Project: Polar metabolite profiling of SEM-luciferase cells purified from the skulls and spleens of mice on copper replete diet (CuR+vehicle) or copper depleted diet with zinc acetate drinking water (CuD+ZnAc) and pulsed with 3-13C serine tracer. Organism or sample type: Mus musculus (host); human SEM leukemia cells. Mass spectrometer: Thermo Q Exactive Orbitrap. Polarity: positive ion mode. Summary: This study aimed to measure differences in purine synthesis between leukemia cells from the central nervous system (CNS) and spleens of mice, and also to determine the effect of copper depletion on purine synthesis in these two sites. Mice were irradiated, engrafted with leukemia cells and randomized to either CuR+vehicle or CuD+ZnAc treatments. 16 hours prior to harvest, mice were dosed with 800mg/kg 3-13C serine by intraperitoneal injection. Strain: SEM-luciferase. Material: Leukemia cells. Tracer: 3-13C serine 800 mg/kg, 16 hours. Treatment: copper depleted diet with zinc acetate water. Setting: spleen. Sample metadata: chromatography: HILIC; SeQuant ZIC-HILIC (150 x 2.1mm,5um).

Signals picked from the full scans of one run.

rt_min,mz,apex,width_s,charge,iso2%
8.87,162.075,1.3e7,14,1,-
8.87,88.039,7.2e6,11,1,-
8.87,144.065,3.9e6,10,1,-
8.87,139.055,2.1e6,10,-,-
8.89,118.086,1.1e7,16,-,-
8.89,84.044,4.5e6,9,-,-
8.89,126.102,3.2e6,34,1,-
8.89,116.070,1.8e6,21,-,-
8.89,198.084,1.6e6,13,-,-
8.89,74.023,1.3e6,14,-,-
8.89,720.092,1.2e6,10,1,-
8.91,176.102,6.0e7,15,1,1
8.91,159.076,4.9e7,15,1,1
8.91,399.122,8.9e6,19,1,4
8.91,688.102,3.7e6,16,1,12
8.91,113.070,2.5e6,17,-,-
8.91,167.154,1.7e6,434,-,-
8.91,204.085,1.0e6,15,-,-
8.93,345.993,2.5e6,14,-,-
8.93,347.001,1.4e6,14,-,-
8.97,508.040,1.3e7,16,-,-
8.99,298.085,1.8e6,39,-,-
8.99,505.000,1.1e6,17,-,-
9.03,505.039,1.7e8,17,1,7
9.03,527.018,9.2e6,20,1,-
9.03,509.043,2.2e6,16,-,-
9.03,419.059,2.1e6,18,-,-
9.03,306.064,2.0e6,16,1,-
9.03,230.061,1.3e6,30,-,-
9.08,140.010,1.6e6,14,-,-
9.10,98.984,2.6e6,15,-,-
9.10,358.990,2.5e6,14,1,-
9.12,173.020,9.7e6,14,1,-
9.12,354.995,6.2e6,14,1,62
9.12,195.002,2.1e6,15,-,-
9.14,130.159,6.0e6,21,1,-
9.18,104.107,6.3e7,24,-,-
9.20,431.047,2.5e6,14,1,-
9.20,308.052,1.0e6,14,-,-
9.22,489.085,4.8e6,14,1,-
9.22,250.086,2.3e6,18,1,-
9.22,198.036,1.3e6,23,-,-
9.24,349.999,2.4e6,14,-,-
9.30,176.055,5.3e6,23,1,-
9.30,325.029,5.1e6,14,1,-
9.30,245.107,1.9e6,15,1,-
9.30,120.065,1.6e6,34,-,-
9.30,721.474,1.3e6,162,1,-
9.31,293.088,3.8e7,30,1,-
9.31,130.159,6.1e6,11,-,-
9.31,175.071,2.8e6,25,1,-
9.31,256.088,1.2e6,29,1,-
9.33,166.070,9.7e6,17,1,-
9.35,102.127,7.6e6,18,-,-
9.35,212.041,3.3e6,11,1,-
9.35,136.061,2.7e6,16,-,-
9.37,428.011,4.2e7,15,1,3
9.37,449.993,3.6e6,14,1,6
9.39,608.054,1.9e7,15,1,6
9.39,630.037,2.8e6,14,1,6
9.39,192.049,2.2e6,16,1,-
9.39,338.328,2.0e6,127,-,-
9.39,625.082,1.8e6,14,1,-
9.39,235.088,1.6e6,33,-,-
9.41,204.085,5.8e6,14,1,-
9.41,138.054,2.8e6,15,1,-
9.41,404.987,1.4e6,14,-,-
9.45,186.075,2.6e6,15,1,-
9.45,210.059,2.2e6,16,-,-
9.47,348.054,4.7e6,17,1,-
9.47,360.097,1.5e6,21,1,-
9.49,365.050,1.3e6,18,-,-
9.53,137.045,5.8e6,6,-,-
9.53,231.093,1.9e6,16,-,-
9.54,104.107,3.5e7,5,-,-
9.54,749.076,2.1e6,12,1,-
9.54,444.354,1.9e6,307,-,-
9.56,569.022,2.4e6,12,1,-
9.60,102.127,7.5e6,23,-,-
9.60,130.159,5.7e6,17,-,-
9.60,371.017,1.7e6,17,-,-
9.60,205.033,1.6e6,24,-,-
9.60,277.130,1.2e6,12,1,-
9.64,349.038,1.8e7,16,1,3
9.64,137.045,9.6e6,13,1,-
9.66,142.026,9.2e7,18,1,1
9.66,283.036,3.9e7,14,1,2
9.66,490.044,1.0e7,13,1,4
9.66,424.042,9.4e6,13,1,3
9.66,164.008,7.9e6,24,1,-
9.66,305.016,4.9e6,18,1,-
9.66,631.059,2.4e6,12,1,-
9.66,565.050,2.2e6,13,1,-
9.66,446.021,1.2e6,15,-,-
9.74,130.159,5.2e6,145,-,-
9.77,130.049,2.2e6,53,-,-
9.83,457.278,1.2e6,207,-,-
9.85,104.107,7.4e7,14,1,-
9.91,293.088,6.4e6,47,1,-
9.91,263.116,1.4e6,13,1,-
9.93,104.107,7.6e7,18,-,-
9.95,335.060,1.1e6,13,1,-
9.97,102.127,7.7e6,122,-,-
10.03,338.062,1.5e6,14,1,-
10.04,263.080,1.2e6,35,1,-
10.08,223.072,1.0e6,16,-,-
10.18,447.042,9.7e6,12,1,3
10.18,324.045,5.0e6,13,1,2
10.18,342.087,1.2e6,32,1,-
10.47,589.010,1.3e6,13,1,-
10.51,404.987,1.1e7,18,1,3
10.51,584.055,7.3e6,13,1,5
10.57,88.112,4.1e6,129,1,-
10.57,737.961,1.2e6,15,1,20
10.60,507.970,6.9e7,15,1,4
10.60,104.107,2.3e7,8,-,-
10.60,529.937,1.5e7,15,1,18
10.60,570.965,1.2e7,15,1,17
10.60,422.013,4.9e6,20,1,3
10.60,588.975,4.2e6,15,1,17
10.60,348.054,4.0e6,24,1,-
10.60,627.915,1.7e6,16,1,19
10.62,364.049,2.5e6,15,-,-
10.62,551.919,1.6e6,15,1,14
10.62,164.066,1.1e6,16,1,17
10.64,428.011,5.5e6,19,1,4
10.66,136.061,3.7e6,63,1,-
10.68,104.107,2.8e7,5,-,-
10.74,104.107,3.2e7,5,1,-
10.84,104.107,3.1e7,5,-,-
10.89,104.107,3.0e7,9,-,-
10.95,277.094,1.7e6,13,1,-
10.97,242.636,1.2e6,19,2,-
11.09,404.003,2.8e6,14,1,-
11.24,74.096,7.5e6,149,-,-
11.32,746.065,1.3e6,13,1,9
11.36,164.066,1.4e6,16,1,13
11.38,123.040,1.1e6,16,1,13
11.49,203.148,3.0e6,20,1,-
11.49,428.059,1.5e6,16,1,-
11.51,613.126,2.2e6,12,1,10
11.67,709.902,1.3e6,49,-,-
11.73,710.045,1.4e6,49,-,-
11.79,484.946,9.5e6,14,1,3
11.79,547.938,3.5e6,15,1,16
11.79,444.006,3.4e6,15,1,3
11.79,506.912,2.6e6,16,1,17
11.79,523.938,1.2e6,16,1,14
11.79,709.759,1.1e6,43,1,-
11.81,501.972,7.2e6,14,1,4
11.92,361.023,2.3e6,16,1,-
11.92,378.048,1.2e6,16,1,-
11.98,383.003,1.3e6,16,1,-
12.04,293.088,1.4e6,6,-,-
12.17,483.962,5.4e6,14,1,4
12.17,505.927,1.7e6,16,-,-
12.23,464.052,1.2e6,13,1,4
12.25,306.081,1.1e6,12,1,-
12.29,402.066,1.1e6,14,1,-
12.31,74.096,6.5e6,5,-,-
12.35,189.159,2.7e6,22,1,-
12.37,74.096,6.7e6,4,-,-
12.41,74.096,6.0e6,5,-,-
12.48,74.096,6.4e6,11,-,-
12.60,74.096,5.9e6,7,-,-
12.64,116.070,1.9e6,21,1,-
12.66,133.097,1.3e6,19,1,-
12.84,523.964,5.1e6,14,1,4
12.93,366.048,1.1e6,18,1,-
13.09,74.096,6.2e6,13,-,-
13.40,367.075,1.1e6,276,1,-
13.44,74.096,5.8e6,7,-,-
13.52,74.096,6.8e6,7,-,-
13.60,322.063,1.8e7,12,1,2
13.60,344.043,1.1e7,12,1,2
13.60,367.116,2.6e6,12,1,3
13.60,304.055,1.8e6,13,1,-
13.60,360.016,1.4e6,12,1,6
13.60,665.094,1.2e6,8,1,7
13.60,246.175,1.2e6,25,1,-
13.76,147.112,1.0e7,21,1,-
13.76,130.086,3.3e6,20,1,-
13.76,160.075,2.6e6,83,1,-
13.78,155.126,3.2e6,22,-,-
13.78,137.103,1.6e6,22,-,-
13.99,74.096,5.8e6,16,-,-
14.21,74.096,5.9e6,12,-,-
14.32,175.118,3.4e7,25,1,-
14.34,74.096,6.0e6,14,-,-
14.40,185.126,2.3e7,27,-,-
14.54,74.096,6.4e6,11,-,-
14.89,74.096,5.8e6,21,-,-
15.07,74.096,6.0e6,9,-,-
15.19,74.096,6.2e6,18,-,-
15.56,74.096,6.8e6,9,-,-
16.03,74.096,7.0e6,31,-,-
16.52,74.096,6.4e6,15,-,-
16.70,74.096,6.2e6,8,-,-
16.99,74.096,5.4e6,8,-,-
17.19,74.096,5.5e6,25,-,-
17.33,128.953,2.0e6,21,-,-
